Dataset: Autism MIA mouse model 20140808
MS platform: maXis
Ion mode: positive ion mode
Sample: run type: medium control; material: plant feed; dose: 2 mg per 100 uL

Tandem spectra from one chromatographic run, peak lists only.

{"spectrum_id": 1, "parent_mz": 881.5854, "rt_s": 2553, "masses": [121.1198, 146.9802, 218.1009, 226.9529, 274.1737, 283.0165, 284.0321, 439.1601, 443.9413, 499.2113, 590.7299, 612.6837, 626.2622, 626.5758, 627.5344, 686.1067, 699.4683, 743.2005, 744.3287, 749.0952, 776.7604, 810.4781, 811.4153, 811.6024, 811.6489, 823.4738, 844.5768, 844.6172, 845.0828, 876.2726, 877.5861, 878.5815, 879.5702, 879.5964, 879.6849, 881.5826], "heights": [3306, 3386, 4517, 5645, 4194, 10000, 3953, 5483, 3547, 4517, 4114, 3386, 3628, 3467, 5645, 3225, 3225, 3628, 3547, 3225, 5483, 3145, 3306, 3386, 3708, 4194, 5728, 4114, 3547, 3386, 3547, 5161, 4436, 3145, 3708, 10000]}

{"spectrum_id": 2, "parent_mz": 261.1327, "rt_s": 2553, "masses": [184.1070, 187.1148, 221.0865, 246.1704, 248.1246, 253.8340, 259.1226, 261.1332], "heights": [2664, 1835, 2959, 2249, 1775, 2367, 3196, 10000]}

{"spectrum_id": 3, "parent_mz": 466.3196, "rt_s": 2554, "masses": [172.1134, 174.1101, 188.1010, 216.1373, 226.9509, 234.1472, 235.1314, 242.1458, 259.1151, 265.9600, 295.1741, 299.1685, 301.2361, 332.9241, 338.8951, 345.7064, 375.2686, 378.3303, 385.1814, 401.3003, 405.2144, 409.3045, 425.1522, 447.2917, 447.3464, 447.4600, 448.2808, 463.3103, 464.3158, 466.3221], "heights": [4907, 4536, 3982, 2593, 3518, 3889, 2593, 5649, 2871, 3796, 4443, 3611, 3425, 3240, 4722, 2500, 2686, 2500, 2500, 3057, 3889, 4443, 2500, 3147, 3147, 3796, 3425, 6665, 6113, 10000]}

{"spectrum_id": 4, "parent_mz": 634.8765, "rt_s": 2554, "masses": [119.0861, 158.9646, 218.1567, 226.9531, 226.9835, 273.2063, 288.1869, 294.9213, 333.9447, 335.2180, 336.2421, 362.9293, 431.9541, 457.2656, 469.1183, 469.1948, 499.8915, 500.2090, 550.4710, 564.3657, 565.0558, 570.3254, 583.8805, 598.9034, 610.0182, 620.4621, 631.2894, 631.4476, 631.5673, 632.3740, 632.4044, 632.4553, 632.4944, 633.1048, 633.1799, 633.3724], "heights": [1301, 1460, 1460, 10000, 1460, 1492, 1650, 1365, 1492, 1206, 1873, 2666, 1396, 1523, 1174, 1143, 1143, 1555, 1238, 1206, 1206, 1333, 1587, 1396, 1428, 1270, 1428, 1968, 1174, 1270, 2761, 2063, 1206, 1396, 1492, 1174]}

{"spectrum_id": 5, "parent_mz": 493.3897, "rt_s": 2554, "masses": [52.0255, 124.0751, 130.1630, 156.1392, 157.1449, 172.1134, 222.9120, 252.9823, 304.1636, 313.7353, 340.0861, 355.1633, 374.2368, 378.7985, 384.2607, 422.2822, 425.1358, 426.1740, 426.2930, 445.8837, 451.3813, 453.2626, 455.1296, 456.1435, 457.1189, 471.3870, 488.4535, 490.3455, 490.4247, 490.8080, 491.2576, 491.3149, 491.3585, 491.3951, 491.4295, 493.3884], "heights": [3311, 2661, 2142, 1753, 3572, 5972, 2273, 2467, 1753, 2013, 1688, 2078, 1884, 2142, 2208, 2856, 1688, 2922, 1493, 2598, 2142, 2661, 6494, 2142, 2013, 1493, 1428, 3052, 2013, 2793, 2078, 1948, 2856, 2142, 1559, 10000]}

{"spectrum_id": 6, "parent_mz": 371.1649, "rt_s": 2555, "masses": [163.1500, 165.0686, 169.8533, 224.2233, 241.1716, 243.0005, 278.9563, 281.1731, 283.0974, 285.7405, 294.3304, 301.1392, 301.2135, 305.2466, 310.8143, 332.2927, 333.0690, 342.9380, 359.1850, 361.4464, 362.8166, 368.3879, 368.4212, 369.1022, 369.2214, 369.2531, 369.2975, 369.3569, 369.3875, 369.4245, 371.1621], "heights": [502, 651, 638, 516, 651, 489, 475, 434, 665, 461, 760, 461, 570, 611, 393, 366, 393, 597, 448, 882, 339, 407, 773, 611, 271, 1085, 2849, 475, 611, 1058, 10000]}

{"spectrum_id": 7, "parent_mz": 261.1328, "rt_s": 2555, "masses": [134.1044, 173.1089, 235.8148, 250.8576, 259.1183, 261.1346], "heights": [1772, 1727, 955, 1954, 1364, 10000]}

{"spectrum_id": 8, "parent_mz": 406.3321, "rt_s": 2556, "masses": [150.0436, 172.1107, 184.0664, 223.0633, 245.2068, 264.2613, 268.9653, 270.9718, 270.9948, 298.2985, 305.2466, 310.1414, 310.2150, 334.2389, 336.9022, 339.1658, 342.2938, 360.3234, 361.3368, 370.4293, 389.2083, 399.3380, 404.2377, 404.2857, 404.3857, 406.3269], "heights": [2969, 3438, 2188, 1797, 3828, 3672, 3359, 5859, 4062, 3438, 1875, 3125, 4062, 1641, 4219, 2500, 4141, 3438, 3984, 469, 2031, 3438, 2188, 2891, 3203, 10000]}

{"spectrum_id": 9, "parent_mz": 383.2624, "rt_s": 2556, "masses": [95.9256, 105.0372, 137.0571, 172.1106, 179.9315, 181.1127, 184.0744, 184.1257, 189.1579, 205.1200, 211.7674, 237.0871, 253.1497, 302.9435, 307.6943, 309.3677, 311.1194, 312.2465, 313.1187, 314.3835, 322.3969, 324.3247, 338.3297, 353.2014, 353.9045, 355.1966, 366.2570, 367.1787, 368.2046, 381.1980, 383.2591], "heights": [196, 408, 190, 296, 168, 319, 162, 168, 179, 196, 207, 196, 224, 274, 184, 173, 168, 162, 201, 240, 173, 179, 162, 179, 168, 207, 196, 168, 240, 246, 10000]}

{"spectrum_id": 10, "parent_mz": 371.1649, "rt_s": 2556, "masses": [147.1149, 188.9310, 194.8406, 241.1561, 241.9691, 244.1894, 247.2385, 274.2326, 301.2013, 320.8809, 324.3318, 331.3071, 332.2998, 353.3024, 367.3769, 367.8307, 368.0863, 368.1397, 368.3829, 368.4155, 368.4389, 369.2090, 369.2968, 369.3468, 369.3762, 369.4251, 371.1627], "heights": [904, 609, 627, 480, 461, 369, 941, 775, 554, 682, 609, 554, 498, 664, 461, 627, 591, 554, 1919, 2030, 775, 406, 3396, 904, 793, 1218, 10000]}

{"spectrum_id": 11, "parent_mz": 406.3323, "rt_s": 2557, "masses": [105.0386, 167.0678, 184.0706, 184.1041, 264.2724, 266.1673, 277.1950, 309.1998, 314.1684, 320.2186, 356.8666, 359.1660, 360.3236, 364.9183, 389.4750, 400.7899, 402.0691, 403.2705, 403.3264, 404.2776, 404.3216, 406.3279], "heights": [2240, 989, 3230, 3125, 2864, 1927, 2656, 2240, 1354, 2240, 1719, 1406, 3020, 989, 1875, 1823, 781, 3020, 2240, 1198, 1719, 10000]}

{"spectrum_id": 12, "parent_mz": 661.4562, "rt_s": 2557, "masses": [148.0960, 200.0246, 215.1236, 230.1499, 231.2072, 233.1711, 243.1803, 290.1855, 325.2064, 328.8608, 365.2490, 372.2574, 373.7478, 383.3134, 387.2761, 393.2563, 429.2956, 440.1479, 495.2635, 500.7762, 509.4077, 517.4070, 544.0077, 567.4310, 573.2687, 579.3757, 601.5048, 614.5699, 629.9152, 649.3971, 657.9197, 658.4861, 659.4204, 659.5555, 659.7064, 661.4504], "heights": [1786, 1562, 1562, 2277, 1697, 2277, 2053, 1875, 2233, 2544, 2590, 2053, 1652, 2188, 1830, 2544, 2590, 2053, 1741, 1920, 1920, 1741, 1608, 1697, 1830, 2455, 1697, 2009, 2500, 1652, 2009, 1652, 1830, 2812, 2053, 10000]}

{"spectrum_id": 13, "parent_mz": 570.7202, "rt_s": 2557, "masses": [205.0884, 212.1467, 226.9501, 231.1316, 244.0495, 255.0044, 267.1514, 275.1721, 309.2313, 371.1586, 371.9428, 404.3136, 405.1619, 431.9164, 433.3809, 439.1492, 439.3596, 447.2786, 454.9203, 465.2358, 469.3983, 478.9519, 487.8201, 500.1755, 501.4619, 507.1164, 533.8543, 538.6166, 540.3629, 540.8253, 547.3529, 568.4169, 568.5592, 569.1000, 570.7230], "heights": [3999, 3999, 3272, 3363, 3001, 3910, 3817, 4727, 3182, 10000, 3182, 3999, 3729, 3636, 3363, 4819, 3636, 3636, 3546, 2908, 3817, 2908, 3363, 3182, 3817, 4272, 3999, 3729, 3363, 5362, 3546, 3091, 3363, 4183, 4091]}

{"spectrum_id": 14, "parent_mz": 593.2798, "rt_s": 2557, "masses": [85.0626, 113.0609, 132.9852, 145.0981, 239.0085, 287.1480, 289.9929, 330.8878, 350.2068, 371.1153, 371.1468, 387.1397, 425.2221, 426.8478, 427.9415, 462.3367, 465.8030, 468.1067, 474.8178, 475.1949, 490.2267, 492.2855, 505.2197, 505.2736, 518.3810, 524.1116, 533.2579, 534.2612, 535.2733, 562.3502, 564.2573, 577.3390, 589.3880, 591.4102, 591.4816, 593.2750], "heights": [2637, 3406, 2362, 2362, 2583, 2583, 2362, 2142, 3186, 2417, 2417, 2966, 2417, 2472, 2527, 2252, 2307, 2142, 2913, 2637, 2693, 2527, 4065, 2307, 2913, 2472, 8350, 4175, 2142, 2527, 2472, 2417, 2252, 3406, 2472, 10000]}

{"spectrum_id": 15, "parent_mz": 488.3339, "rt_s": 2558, "masses": [130.1586, 132.9714, 136.9176, 167.8299, 216.9218, 217.0800, 220.0852, 240.8662, 307.7646, 347.0761, 349.9166, 353.3179, 355.1522, 383.0766, 383.2700, 384.2765, 389.2048, 406.2643, 417.9814, 425.1319, 444.8807, 449.7941, 452.2990, 485.2851, 485.3495, 485.3802, 485.7979, 486.2752, 486.3539, 486.4118, 488.3290], "heights": [2273, 2216, 2386, 1648, 1932, 1648, 1818, 1875, 1932, 2443, 1534, 2329, 2898, 1932, 1761, 3125, 2615, 1591, 2102, 3069, 2898, 1704, 2727, 2159, 1704, 1648, 3125, 2046, 2556, 2443, 10000]}

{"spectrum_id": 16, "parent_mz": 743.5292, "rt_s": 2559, "masses": [158.9654, 191.1248, 226.9482, 239.2363, 265.0076, 265.9564, 270.9757, 281.0570, 286.9872, 287.3506, 305.9496, 307.9987, 325.2324, 332.1919, 359.1858, 383.1937, 383.2596, 384.2621, 385.2570, 403.2555, 414.2208, 434.3888, 449.2294, 469.9421, 475.3428, 497.3251, 512.3086, 542.3403, 564.4610, 573.2607, 614.3842, 673.8780, 740.1628, 741.3775, 741.5230, 741.9792], "heights": [1081, 1324, 1081, 1243, 1649, 1324, 1838, 1216, 1514, 1135, 1243, 1027, 1054, 1460, 1135, 1054, 10000, 3271, 1567, 1081, 1054, 1054, 1649, 1189, 1054, 1351, 1216, 1081, 1487, 1216, 1567, 1081, 1216, 1054, 1460, 1514]}

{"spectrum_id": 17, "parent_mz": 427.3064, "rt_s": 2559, "masses": [107.0975, 133.0538, 135.0484, 149.0465, 150.0464, 158.9606, 167.0605, 177.0013, 226.9512, 227.9561, 299.1173, 311.1166, 311.7590, 326.1728, 331.1704, 342.2762, 356.1615, 357.1419, 358.1575, 372.1586, 383.1626, 385.2359, 386.2288, 388.8600, 389.1916, 390.0572, 410.3278, 410.4043, 422.9493, 425.2143, 425.3089, 425.3661], "heights": [4589, 4956, 3395, 6607, 4131, 4864, 3762, 4956, 10000, 1743, 2937, 2753, 1652, 2753, 2845, 3487, 4681, 6240, 2386, 2295, 2661, 6515, 3212, 3579, 8166, 2753, 3120, 3212, 2386, 2845, 5140, 4773]}

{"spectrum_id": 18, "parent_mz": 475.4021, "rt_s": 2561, "masses": [122.0164, 122.9942, 127.0371, 137.0061, 137.0574, 138.0090, 139.0203, 144.1056, 153.0055, 154.0043, 155.0180, 171.0116, 172.0138, 172.1122, 173.0176, 218.0687, 277.1790, 319.1204, 322.9942, 325.2071, 327.1684, 328.1801, 371.1643, 392.1573, 392.3189, 406.3285, 407.1749, 412.1466, 433.4149, 457.3956, 458.3810, 459.4102, 472.3522, 473.1128, 473.3450, 475.3969], "heights": [2576, 2147, 1718, 5400, 1902, 2086, 2576, 2025, 4478, 2208, 3005, 3313, 2761, 2147, 2208, 3374, 2761, 1841, 2393, 1963, 2515, 2454, 2147, 1779, 1779, 2025, 2515, 2576, 2515, 2147, 2086, 2025, 2086, 2700, 2208, 10000]}

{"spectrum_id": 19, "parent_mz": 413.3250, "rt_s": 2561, "masses": [140.1435, 148.9787, 151.0444, 223.9170, 243.0133, 260.0799, 276.2097, 278.9268, 294.0171, 300.1534, 313.1721, 342.2539, 343.1191, 357.2244, 366.9203, 371.1657, 372.1725, 373.0990, 373.1528, 373.1797, 374.4256, 411.1700, 411.2144, 411.3165, 411.7025, 413.3258], "heights": [2839, 1666, 803, 864, 2839, 1420, 1666, 1357, 2284, 1235, 2346, 1914, 2222, 2839, 1914, 10000, 4568, 1975, 2469, 2407, 988, 1357, 2161, 2098, 1729, 9072]}

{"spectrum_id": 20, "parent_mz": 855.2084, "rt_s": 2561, "masses": [133.0678, 141.0845, 225.0494, 283.3221, 351.2313, 371.1647, 383.3259, 389.2050, 417.2703, 466.8511, 469.2824, 493.4143, 494.3840, 498.9007, 501.2268, 529.2514, 587.5441, 598.4805, 600.4235, 650.8538, 663.4423, 695.6375, 726.4980, 729.4280, 738.7939, 769.4611, 783.5441, 830.0054, 835.6649, 851.6183, 852.0272, 853.2642, 853.5361, 853.5766, 853.5865, 855.2136], "heights": [2283, 2445, 2174, 2065, 3152, 2119, 2610, 2010, 2065, 2010, 2065, 2065, 2771, 2010, 2228, 2174, 2010, 2174, 2174, 2119, 2010, 2010, 2771, 2771, 2228, 2065, 2610, 2065, 2174, 2500, 2391, 2174, 2119, 3914, 3914, 10000]}

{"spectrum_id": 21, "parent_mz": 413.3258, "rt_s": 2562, "masses": [98.1092, 103.1011, 189.0516, 221.1458, 236.9833, 273.7787, 299.1411, 300.9740, 325.1711, 327.8342, 343.1595, 343.2185, 345.2310, 345.2414, 371.1628, 372.1608, 375.1648, 386.1894, 397.1833, 398.1947, 402.2453, 411.2777, 411.3110, 411.3756, 413.3235], "heights": [1721, 1025, 1394, 1025, 2090, 984, 1926, 1353, 1025, 1434, 1598, 942, 1025, 1271, 10000, 2952, 1271, 1558, 1763, 1434, 1844, 1968, 2788, 1476, 6641]}

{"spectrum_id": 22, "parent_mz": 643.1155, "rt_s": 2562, "masses": [122.1046, 152.9005, 214.1536, 233.9892, 240.1475, 261.1105, 283.1714, 284.2904, 301.0430, 301.2225, 353.1273, 355.1110, 359.2345, 365.2762, 371.1620, 373.1604, 413.2616, 429.2592, 439.1602, 507.1336, 508.1316, 518.3492, 573.9032, 575.1189, 579.3193, 590.7011, 600.1163, 639.4063, 639.4509, 639.7886, 640.6113, 641.4352, 641.4797, 641.5338, 643.1083], "heights": [2235, 2012, 3352, 1899, 2235, 1899, 1956, 1956, 2402, 2681, 2012, 2179, 2793, 2681, 10000, 2123, 2123, 1956, 6089, 3630, 2402, 2515, 2179, 2346, 2290, 2625, 2515, 3521, 1899, 2793, 2346, 4861, 2123, 2402, 2625]}

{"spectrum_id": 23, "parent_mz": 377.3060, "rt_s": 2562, "masses": [123.0449, 156.1343, 309.9562, 311.1269, 312.0467, 314.1196, 335.0871, 360.1247, 361.2768, 362.2528, 371.9319, 374.2023, 375.2419, 375.3214, 375.3921, 377.3076], "heights": [1754, 2544, 1666, 3071, 2983, 2456, 2632, 2808, 4211, 2720, 965, 2018, 3596, 5791, 2632, 10000]}

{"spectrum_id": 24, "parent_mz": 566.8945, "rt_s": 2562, "masses": [90.9770, 128.1626, 145.0382, 157.0976, 158.9644, 158.9861, 201.0840, 218.2214, 223.2151, 225.0971, 226.9531, 227.9499, 228.9389, 242.8613, 298.9106, 312.3349, 362.9377, 362.9876, 371.1843, 372.1698, 426.2481, 430.9253, 467.3496, 496.3981, 497.3717, 498.3898, 503.3173, 510.1900, 519.3414, 521.2923, 522.3509, 524.3683, 533.8506, 563.3606, 564.4003, 565.3752], "heights": [5244, 5923, 3301, 3398, 10000, 4563, 4077, 3591, 4077, 4175, 7378, 4465, 3398, 3787, 3203, 4563, 3884, 3203, 5049, 4370, 3496, 3398, 4661, 4272, 4465, 3884, 4758, 3301, 3979, 3301, 3203, 5825, 3979, 7671, 3591, 3979]}

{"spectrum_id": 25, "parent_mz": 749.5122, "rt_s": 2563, "masses": [147.0935, 194.9825, 195.0019, 195.0992, 226.9504, 260.1632, 282.2784, 297.6912, 302.8817, 313.1052, 331.0543, 335.2094, 345.1299, 371.1700, 383.2555, 384.2531, 385.2323, 387.2571, 418.9457, 493.3805, 497.2715, 517.2811, 541.3676, 556.3527, 575.3478, 614.0977, 615.5032, 616.4658, 634.4319, 701.4513, 705.4235, 723.9374, 736.4817, 746.6014, 746.8762, 749.5096], "heights": [2307, 2512, 2153, 2410, 2256, 2051, 2666, 3333, 2563, 2051, 1948, 2307, 2102, 4768, 2410, 2000, 3640, 2051, 1948, 1948, 2153, 2153, 2153, 2512, 2358, 2000, 1948, 2051, 2769, 2256, 2615, 2153, 2102, 2256, 2153, 10000]}

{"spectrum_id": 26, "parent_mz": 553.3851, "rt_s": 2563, "masses": [142.9357, 174.1208, 183.1800, 198.9716, 226.9541, 227.1250, 254.2433, 313.2778, 347.1912, 352.8136, 352.8995, 355.1524, 383.2325, 383.2598, 419.2025, 456.3309, 460.7603, 470.2050, 483.1714, 518.3439, 522.1694, 522.3513, 550.4343, 550.6307, 550.7189, 550.9290, 551.3440, 551.3881, 551.4473, 551.4940, 551.6399, 553.3856], "heights": [3364, 3645, 6448, 4300, 4673, 3271, 2617, 4394, 4861, 3177, 3645, 4112, 3739, 3645, 2617, 3085, 4767, 2991, 3833, 6076, 3364, 3085, 3177, 6727, 3271, 3364, 2991, 6542, 6076, 3177, 5888, 10000]}

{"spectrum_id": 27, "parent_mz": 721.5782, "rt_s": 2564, "masses": [159.1460, 163.1529, 225.0077, 226.9556, 280.1906, 301.2019, 343.1302, 358.1950, 361.1485, 371.1713, 371.3685, 372.1762, 393.2335, 403.2434, 406.4810, 422.4707, 441.3766, 453.2698, 461.3299, 462.3242, 496.7973, 517.2304, 522.1694, 586.3781, 640.3677, 644.9409, 654.1412, 654.4260, 685.4454, 689.9681, 703.4707, 717.5422, 718.8896, 719.3405, 719.3493, 719.5052], "heights": [2426, 2249, 2307, 2781, 2485, 3076, 2722, 2426, 2249, 10000, 2544, 2900, 3845, 3196, 2900, 2190, 2426, 2959, 2959, 2367, 2190, 2307, 2249, 2307, 2426, 2722, 2664, 2959, 3787, 2722, 3076, 3787, 2307, 2485, 3018, 5859]}

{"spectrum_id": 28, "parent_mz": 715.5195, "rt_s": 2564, "masses": [92.0960, 140.0588, 194.0173, 210.1300, 211.1750, 215.1503, 217.1094, 286.1582, 306.2880, 320.2299, 326.2050, 330.8845, 331.8838, 344.7237, 368.2856, 371.1643, 372.1679, 373.1567, 441.1718, 468.8560, 534.8670, 543.4070, 576.1404, 624.8153, 648.5502, 649.3529, 649.5506, 679.9633, 680.4301, 687.9373, 713.3683, 713.4654, 713.5189, 713.5855, 713.6803, 715.5099], "heights": [2321, 2155, 3206, 2375, 2598, 3040, 2430, 3149, 2983, 2927, 2155, 2542, 2155, 3315, 2209, 10000, 2321, 2209, 3149, 2430, 2375, 2266, 3259, 2209, 2375, 2375, 4143, 2708, 2209, 3369, 2321, 3591, 2817, 3206, 2430, 8398]}

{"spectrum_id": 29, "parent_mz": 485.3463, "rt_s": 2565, "masses": [141.9907, 154.0684, 177.1096, 198.0914, 222.1288, 240.1474, 253.1975, 254.8364, 268.1540, 303.2417, 350.2588, 357.1414, 371.1573, 372.1734, 380.4610, 383.2399, 384.0775, 385.2274, 411.1979, 411.3233, 443.1705, 445.0106, 451.2968, 453.9076, 470.2865, 479.9368, 482.2314, 482.2707, 483.0923, 483.3148, 483.3576], "heights": [5714, 3573, 7502, 10000, 8573, 7859, 6610, 6967, 5535, 6967, 7324, 4108, 4643, 5535, 4822, 3751, 4465, 8037, 7502, 9643, 9465, 7145, 4822, 3216, 5892, 5357, 4286, 5000, 2857, 5535, 5714]}

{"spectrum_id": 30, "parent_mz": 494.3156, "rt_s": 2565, "masses": [84.0949, 121.0147, 131.1611, 135.1176, 146.1181, 158.9652, 171.0115, 188.0055, 189.0214, 193.1040, 201.9394, 208.0733, 226.9529, 239.2144, 329.2111, 358.0478, 362.9290, 370.8508, 386.2674, 387.1396, 395.3460, 425.9810, 429.3703, 449.1909, 455.1245, 469.3768, 470.3641, 475.3839, 478.2128, 480.2462, 491.3257, 491.3947, 491.4384, 492.3557, 492.6031], "heights": [6028, 4870, 5899, 5769, 5769, 4101, 5383, 4231, 7437, 6411, 7307, 4870, 10000, 5899, 4744, 6152, 7820, 4231, 6028, 4614, 4870, 5000, 5000, 5513, 4358, 5899, 4870, 5769, 4744, 6282, 6665, 5513, 5000, 4231, 5256]}

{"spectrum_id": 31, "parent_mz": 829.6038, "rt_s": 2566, "masses": [131.1656, 173.0776, 184.0758, 205.1344, 219.1566, 225.1119, 226.9539, 230.9867, 238.9837, 301.0048, 333.1963, 339.2209, 349.1986, 371.1585, 389.1653, 420.9059, 440.3361, 459.1753, 475.3377, 548.3264, 575.1232, 619.3923, 657.4255, 695.4218, 721.5949, 746.2779, 749.6232, 766.2196, 795.2617, 797.5125, 799.9745, 809.2037, 825.5649, 827.6269, 827.9601, 829.6002], "heights": [2180, 1869, 1869, 1384, 1558, 1592, 2076, 1592, 1765, 1454, 1661, 2214, 1349, 1903, 1558, 1592, 1765, 1488, 1522, 1626, 1418, 1558, 1661, 1799, 1384, 1418, 1799, 1384, 1349, 1626, 1454, 1454, 1696, 2595, 1626, 10000]}

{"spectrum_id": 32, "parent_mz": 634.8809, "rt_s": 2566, "masses": [129.9883, 158.9646, 170.8216, 226.9495, 261.2132, 268.2679, 290.1993, 362.9305, 371.1667, 385.1774, 430.2980, 430.9113, 436.2596, 469.9201, 488.6819, 497.3776, 498.9006, 499.1268, 505.8054, 508.1476, 537.3624, 562.2178, 593.4156, 595.2728, 598.3874, 619.4171, 631.0844, 631.5368, 632.4332, 632.4755, 633.1563, 633.2448], "heights": [3223, 4697, 2349, 10000, 2349, 2349, 2281, 7720, 2617, 2483, 2751, 5435, 2617, 2686, 2686, 2551, 5234, 2820, 3623, 2349, 2416, 2483, 4363, 2281, 3757, 3489, 2617, 2820, 3289, 3289, 2617, 2214]}

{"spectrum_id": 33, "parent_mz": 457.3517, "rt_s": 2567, "masses": [145.0980, 172.1160, 225.1178, 280.3201, 282.2248, 286.0165, 288.1429, 294.0236, 297.1696, 303.2589, 322.1330, 333.7701, 373.1832, 388.1263, 391.2988, 416.1371, 416.7053, 454.1357, 454.3178, 455.1287, 455.2178, 455.3124, 455.3790, 457.3535], "heights": [3142, 4546, 3553, 2066, 2645, 3721, 3802, 2810, 2562, 2727, 3472, 3223, 5208, 2727, 2645, 3058, 2975, 2975, 2810, 5619, 2645, 10000, 2975, 9508]}

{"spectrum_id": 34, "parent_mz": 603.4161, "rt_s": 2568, "masses": [111.0942, 129.9910, 142.1211, 148.9761, 158.9627, 197.0112, 209.2225, 211.2094, 230.0023, 233.0499, 235.0983, 248.1340, 301.0945, 338.2216, 362.9229, 399.2866, 401.9408, 428.3158, 433.2654, 439.1391, 465.3220, 487.1706, 518.3398, 535.4230, 541.2607, 581.4175, 583.0493, 585.6215, 599.3463, 600.5155, 600.9081, 601.3536, 601.4608, 601.5363, 601.5862], "heights": [3674, 3932, 3332, 2992, 3847, 4016, 3847, 2821, 4189, 5042, 4443, 3163, 4274, 2992, 2906, 3932, 3163, 2650, 3419, 2906, 4443, 3419, 5127, 3248, 2563, 3163, 3759, 2734, 2821, 4531, 2821, 2821, 10000, 3419, 3590]}

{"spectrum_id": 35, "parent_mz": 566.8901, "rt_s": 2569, "masses": [158.9641, 173.1508, 201.1119, 210.0632, 214.1504, 216.7985, 226.9525, 255.0871, 265.9662, 293.1407, 294.9313, 349.2839, 362.9207, 371.1685, 373.1611, 374.2441, 379.1970, 401.2680, 429.1391, 430.9182, 437.0573, 449.1778, 497.4482, 498.3713, 498.8910, 501.8318, 519.3679, 529.3101, 534.8337, 563.2885, 563.5892, 563.8503, 564.3132, 564.3841, 564.6393, 565.3823], "heights": [3218, 1666, 2529, 3391, 3047, 2069, 10000, 3047, 1724, 2126, 2069, 2585, 7124, 1666, 2644, 2299, 1781, 3047, 2874, 7183, 2815, 1954, 2069, 1724, 1897, 3276, 3047, 2012, 2241, 2644, 1897, 2644, 2644, 2069, 2184, 1897]}

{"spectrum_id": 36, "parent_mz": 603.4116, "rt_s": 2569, "masses": [122.0539, 129.9880, 146.1203, 183.0263, 183.9935, 189.0158, 214.0049, 220.7937, 221.0745, 226.9497, 237.0351, 239.0881, 263.0259, 265.9565, 313.3124, 399.2387, 401.9320, 467.2286, 467.2931, 469.9272, 481.7987, 504.3613, 513.3884, 517.3754, 536.2422, 547.3856, 596.6125, 599.1949, 599.5699, 599.8719, 600.4218, 600.6077, 601.4716, 601.5244, 601.6561, 603.4034], "heights": [1385, 1757, 1453, 1791, 1317, 1351, 1284, 1858, 1250, 1520, 1588, 1250, 1351, 1418, 1317, 1418, 1317, 1250, 1892, 1317, 1250, 1655, 1284, 1250, 1757, 1621, 1520, 1385, 1250, 1216, 2263, 1791, 2028, 2668, 1418, 10000]}

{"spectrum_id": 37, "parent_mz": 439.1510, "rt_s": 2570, "masses": [158.9602, 192.1158, 216.9891, 304.9724, 310.2188, 357.6641, 362.1278, 371.0845, 371.1656, 372.1608, 372.3078, 373.1631, 374.1695, 389.1703, 390.1765, 395.2314, 398.3017, 400.1298, 413.9937, 436.4010, 436.4467, 437.1783, 437.2371, 437.2906, 437.3356, 439.1465], "heights": [853, 537, 632, 584, 616, 569, 458, 600, 10000, 2654, 584, 584, 427, 600, 663, 569, 490, 616, 663, 790, 506, 442, 600, 616, 474, 1627]}

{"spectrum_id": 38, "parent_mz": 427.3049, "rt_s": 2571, "masses": [133.0746, 134.0469, 135.0482, 145.0142, 149.0457, 149.0902, 150.0389, 158.9649, 158.9903, 167.0551, 172.1944, 226.9492, 235.1680, 240.9155, 249.1502, 251.2234, 294.9350, 334.1010, 357.1443, 368.1555, 371.1420, 371.2225, 375.1608, 385.2379, 387.1748, 387.2453, 387.3000, 403.9423, 412.3401, 415.2370, 425.1317, 425.2220, 425.2856, 425.3552, 427.3032], "heights": [3983, 3391, 2543, 2967, 6781, 4407, 7967, 3646, 2288, 3391, 1864, 10000, 3305, 2882, 3646, 2796, 3220, 3051, 3051, 3391, 2204, 2373, 3646, 5765, 1949, 3474, 3391, 2288, 3646, 2543, 4831, 2035, 6609, 3728, 6272]}

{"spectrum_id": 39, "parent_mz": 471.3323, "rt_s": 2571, "masses": [116.0521, 121.0125, 129.9884, 132.9920, 152.9988, 156.0249, 172.1199, 214.1652, 221.1013, 226.9539, 239.1129, 248.9116, 251.0185, 259.1216, 265.9591, 268.9590, 271.0114, 274.2626, 282.1414, 286.0334, 288.0350, 294.2590, 334.1846, 360.2642, 371.1598, 379.3136, 392.3225, 401.3043, 416.8110, 434.3385, 457.3877, 457.3947, 468.8082, 469.3712, 471.3258], "heights": [4062, 2734, 3359, 2500, 2109, 4688, 2812, 3438, 3125, 2969, 2500, 3281, 3125, 3203, 5000, 2891, 4219, 2109, 2422, 2656, 3281, 4297, 2812, 3047, 3828, 2422, 2812, 2500, 3281, 3516, 2031, 3047, 3359, 3359, 10000]}

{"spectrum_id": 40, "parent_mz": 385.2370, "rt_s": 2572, "masses": [101.0635, 105.0796, 152.8071, 166.0926, 195.2187, 213.1710, 220.2063, 240.2308, 248.9463, 287.1245, 296.2996, 312.2506, 319.2234, 319.2661, 338.3429, 339.3422, 364.1899, 381.3269, 381.7076, 382.0147, 382.3530, 383.1846, 383.2600, 383.4077, 385.2354], "heights": [337, 714, 476, 615, 1250, 456, 397, 695, 695, 933, 695, 833, 496, 575, 436, 635, 1031, 635, 456, 853, 814, 873, 7241, 674, 10000]}
